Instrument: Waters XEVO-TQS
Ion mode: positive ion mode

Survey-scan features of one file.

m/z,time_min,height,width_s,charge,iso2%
831.602,6.78,3.1e7,23,-,-
409.013,6.80,3.2e7,7,-,-
832.690,6.80,2.9e7,14,-,-
737.449,6.82,3.1e7,17,-,-
694.628,6.82,3.0e7,11,-,-
408.949,6.85,3.4e7,39,-,-
831.538,6.85,3.0e7,10,-,-
694.564,6.87,3.0e7,22,-,-
751.338,6.91,3.4e7,8,-,-
832.946,6.91,3.0e7,17,-,-
757.419,6.95,3.3e7,23,-,-
409.141,6.97,3.3e7,16,-,-
409.013,7.01,3.3e7,16,-,-
485.764,7.04,3.4e7,18,-,-
409.077,7.06,3.6e7,64,-,-
832.626,7.06,3.0e7,13,-,-
686.435,7.06,2.9e7,14,-,-
359.594,7.10,4.0e7,21,-,-
751.338,7.10,3.3e7,42,-,-
832.690,7.12,2.9e7,11,-,-
535.949,7.14,2.8e7,13,-,-
686.371,7.16,3.4e7,64,-,-
714.278,7.16,3.3e7,27,-,-
712.486,7.18,3.1e7,18,-,-
487.621,7.20,3.4e7,113,-,-
409.077,7.20,3.1e7,5,-,-
305.628,7.22,3.1e7,19,-,-
612.313,7.22,2.9e7,10,-,-
612.249,7.24,3.4e7,263,-,-
409.141,7.24,3.2e7,24,-,-
831.602,7.35,3.2e7,17,-,-
832.818,7.35,3.1e7,17,-,-
832.498,7.37,3.0e7,5,-,-
485.764,7.39,3.8e7,66,-,-
832.754,7.39,3.2e7,23,-,-
327.330,7.44,3.3e7,6,-,-
757.419,7.44,3.2e7,10,-,-
409.077,7.46,3.2e7,21,-,-
409.013,7.46,3.2e7,10,-,-
459.711,7.48,3.6e7,237,-,-
760.235,7.48,3.0e7,9,-,-
409.269,7.52,3.2e7,16,-,-
535.949,7.54,3.1e7,14,-,-
736.488,7.56,3.6e7,167,-,-
535.885,7.60,3.0e7,7,-,-
686.435,7.62,3.3e7,13,-,-
359.594,7.65,4.5e7,29,-,-
305.628,7.65,3.2e7,26,-,-
832.178,7.67,3.0e7,18,-,-
409.269,7.67,3.0e7,8,-,-
832.370,7.67,2.9e7,8,-,-
712.486,7.73,3.3e7,13,-,-
831.602,7.73,3.0e7,39,-,-
359.594,7.81,3.6e7,5,-,-
409.141,7.84,3.0e7,7,-,-
734.120,7.86,4.3e7,297,-,-
408.885,7.88,3.0e7,11,-,-
409.269,7.94,3.3e7,15,-,-
409.205,7.94,3.1e7,15,-,-
536.013,7.94,3.0e7,13,-,-
832.242,7.96,2.9e7,5,-,-
686.435,7.98,3.0e7,14,-,-
737.449,8.00,3.2e7,30,-,-
686.371,8.00,3.1e7,10,-,-
751.338,8.07,3.3e7,14,-,-
832.498,8.09,3.2e7,22,-,-
832.562,8.09,3.1e7,7,-,-
712.486,8.11,3.1e7,17,-,-
832.818,8.11,2.9e7,8,-,-
730.152,8.13,4.4e7,157,-,-
408.885,8.13,3.2e7,19,-,-
694.564,8.15,3.1e7,11,-,-
515.786,8.17,3.4e7,119,-,-
832.946,8.17,3.0e7,18,-,-
408.821,8.30,2.9e7,14,-,-
832.498,8.36,3.2e7,13,-,-
757.419,8.42,3.3e7,22,-,-
832.562,8.43,3.1e7,11,-,-
409.333,8.47,2.9e7,14,-,-
327.330,8.49,3.4e7,51,-,-
750.506,8.51,3.9e7,199,-,-
485.764,8.51,3.4e7,18,-,-
751.338,8.51,3.3e7,19,-,-
751.402,8.51,3.0e7,6,-,-
712.486,8.53,3.0e7,7,-,-
832.882,8.57,3.1e7,19,-,-
716.326,8.61,3.4e7,119,-,-
408.949,8.61,3.3e7,48,-,-
832.242,8.61,3.1e7,15,-,-
409.205,8.63,3.4e7,39,-,-
832.946,8.63,3.3e7,10,-,-
686.371,8.68,3.3e7,17,-,-
487.621,8.72,3.2e7,34,-,-
760.235,8.74,2.9e7,18,-,-
359.594,8.80,4.1e7,27,-,-
409.077,8.80,3.4e7,72,-,-
757.419,8.82,3.1e7,35,-,-
832.690,8.91,3.0e7,34,-,-
305.628,8.93,3.3e7,54,-,-
408.949,8.93,3.3e7,18,-,-
